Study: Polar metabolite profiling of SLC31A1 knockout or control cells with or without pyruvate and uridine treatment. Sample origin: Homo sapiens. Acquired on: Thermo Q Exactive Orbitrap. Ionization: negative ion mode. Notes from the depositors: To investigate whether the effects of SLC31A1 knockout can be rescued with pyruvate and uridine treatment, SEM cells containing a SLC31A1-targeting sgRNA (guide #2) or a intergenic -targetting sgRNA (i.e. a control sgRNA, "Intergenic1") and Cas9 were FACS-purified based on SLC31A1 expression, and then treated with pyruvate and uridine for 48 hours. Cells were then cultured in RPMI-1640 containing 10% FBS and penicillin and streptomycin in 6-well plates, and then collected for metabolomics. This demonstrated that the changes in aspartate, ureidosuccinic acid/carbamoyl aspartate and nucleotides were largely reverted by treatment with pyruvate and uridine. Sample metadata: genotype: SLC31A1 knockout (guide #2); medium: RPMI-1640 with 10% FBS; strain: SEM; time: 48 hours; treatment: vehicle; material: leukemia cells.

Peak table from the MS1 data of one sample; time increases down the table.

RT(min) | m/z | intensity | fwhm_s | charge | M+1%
8.90 | 175.315 | 1.0e6 | 16 | - | -
8.90 | 157.014 | 9.7e5 | 28 | - | -
8.90 | 169.014 | 5.9e5 | 9 | - | -
8.90 | 339.960 | 4.6e5 | 13 | - | -
8.90 | 226.019 | 3.9e5 | 4 | - | -
8.90 | 264.073 | 3.7e5 | 9 | - | -
8.90 | 350.048 | 3.5e5 | 7 | - | -
8.90 | 693.123 | 3.0e5 | 7 | 1 | 18
8.90 | 498.038 | 2.8e5 | 4 | - | -
8.92 | 389.013 | 4.6e5 | 25 | - | -
8.92 | 311.062 | 3.7e5 | 4 | - | -
8.94 | 678.140 | 9.5e4 | 13 | - | -
8.95 | 154.999 | 9.1e5 | 9 | - | -
8.95 | 174.779 | 7.1e5 | 9 | - | -
8.95 | 334.048 | 6.1e5 | 4 | - | -
8.95 | 117.008 | 6.1e5 | 16 | - | -
8.95 | 363.038 | 5.1e5 | 4 | - | -
8.95 | 234.991 | 5.0e5 | 6 | - | -
8.95 | 530.073 | 2.3e5 | 4 | - | -
8.97 | 376.006 | 9.6e4 | 25 | - | -
8.97 | 411.104 | 3.1e5 | 19 | - | -
8.97 | 458.039 | 3.1e5 | 4 | - | -
8.97 | 395.084 | 2.9e5 | 18 | - | -
8.97 | 508.084 | 2.3e5 | 4 | - | -
9.00 | 257.981 | 8.5e5 | 8 | 1 | 4
9.00 | 570.999 | 8.2e5 | 4 | 1 | 7
9.00 | 161.009 | 6.6e5 | 9 | - | -
9.00 | 73.029 | 6.5e5 | 10 | - | -
9.00 | 272.089 | 6.2e5 | 27 | - | -
9.00 | 544.069 | 2.6e5 | 13 | - | -
9.00 | 411.078 | 2.3e5 | 4 | - | -
9.01 | 540.053 | 1.3e5 | 15 | - | -
9.02 | 838.140 | 8.1e5 | 9 | - | -
9.02 | 423.078 | 7.4e5 | 10 | - | -
9.02 | 130.015 | 5.3e5 | 19 | - | -
9.02 | 231.051 | 4.3e5 | 4 | - | -
9.02 | 231.063 | 3.8e5 | 4 | - | -
9.02 | 549.058 | 3.7e5 | 25 | - | -
9.02 | 310.078 | 2.5e5 | 4 | - | -
9.04 | 662.104 | 2.9e5 | 12 | 1 | 30
9.04 | 95.014 | 6.4e5 | 7 | - | -
9.04 | 425.094 | 5.2e5 | 28 | - | -
9.04 | 507.079 | 4.8e5 | 18 | - | -
9.04 | 324.066 | 4.3e5 | 31 | - | -
9.04 | 226.996 | 4.2e5 | 4 | - | -
9.04 | 261.073 | 3.1e5 | 12 | - | -
9.04 | 237.061 | 2.9e5 | 4 | - | -
9.04 | 259.985 | 2.3e5 | 4 | - | -
9.04 | 463.110 | 2.1e5 | 4 | - | -
9.07 | 379.069 | 5.0e5 | 6 | 1 | 4
9.07 | 441.089 | 4.8e5 | 15 | - | -
9.07 | 128.007 | 4.7e5 | 16 | - | -
9.07 | 333.068 | 3.1e5 | 4 | - | -
9.07 | 371.084 | 2.8e5 | 9 | 1 | 9
9.09 | 378.074 | 8.1e4 | 13 | - | -
9.09 | 83.014 | 1.1e6 | 28 | - | -
9.09 | 379.089 | 8.1e5 | 17 | - | -
9.09 | 98.967 | 5.7e5 | 33 | - | -
9.09 | 138.002 | 5.5e5 | 41 | - | -
9.09 | 309.046 | 3.1e5 | 31 | 1 | 6
9.09 | 424.082 | 1.8e5 | 10 | - | -
9.09 | 365.995 | 1.7e5 | 4 | - | -
9.09 | 535.074 | 1.7e5 | 28 | - | -
9.09 | 309.083 | 1.6e5 | 7 | - | -
9.09 | 329.052 | 1.4e5 | 7 | - | -
9.11 | 406.009 | 1.7e6 | 12 | 1 | 15
9.11 | 573.032 | 1.3e6 | 12 | - | -
9.11 | 229.977 | 7.8e5 | 13 | - | -
9.12 | 175.049 | 1.3e6 | 7 | - | -
9.12 | 182.010 | 1.3e6 | 13 | - | -
9.12 | 131.046 | 1.2e6 | 12 | - | -
9.12 | 155.000 | 1.0e6 | 12 | - | -
9.12 | 188.056 | 8.0e5 | 9 | - | -
9.12 | 291.036 | 4.9e5 | 12 | - | -
9.12 | 347.043 | 4.3e5 | 23 | - | -
9.12 | 161.046 | 3.6e5 | 9 | - | -
9.12 | 170.010 | 3.3e5 | 27 | - | -
9.12 | 381.068 | 2.6e5 | 11 | - | -
9.12 | 291.084 | 2.2e5 | 4 | - | -
9.12 | 327.048 | 2.2e5 | 7 | - | -
9.12 | 337.077 | 2.2e5 | 15 | - | -
9.12 | 290.990 | 1.8e5 | 4 | - | -
9.12 | 353.009 | 1.8e5 | 9 | - | -
9.12 | 431.066 | 1.6e5 | 6 | - | -
9.12 | 521.116 | 1.5e5 | 4 | - | -
9.12 | 506.085 | 1.5e5 | 9 | - | -
9.12 | 237.124 | 1.4e5 | 4 | - | -
9.12 | 393.094 | 1.4e5 | 4 | - | -
9.14 | 309.019 | 9.7e5 | 12 | 1 | 16
9.14 | 396.999 | 7.1e5 | 14 | 1 | 18
9.14 | 380.093 | 9.7e4 | 34 | - | -
9.14 | 181.991 | 6.5e5 | 33 | - | -
9.14 | 219.051 | 5.7e5 | 15 | - | -
9.14 | 292.067 | 5.7e5 | 17 | - | -
9.14 | 169.014 | 5.0e5 | 34 | - | -
9.14 | 121.030 | 4.9e5 | 387 | - | -
9.14 | 211.025 | 4.3e5 | 7 | - | -
9.14 | 301.057 | 3.8e5 | 15 | - | -
9.14 | 574.035 | 3.6e5 | 13 | 1 | 36
9.14 | 279.061 | 3.1e5 | 10 | - | -
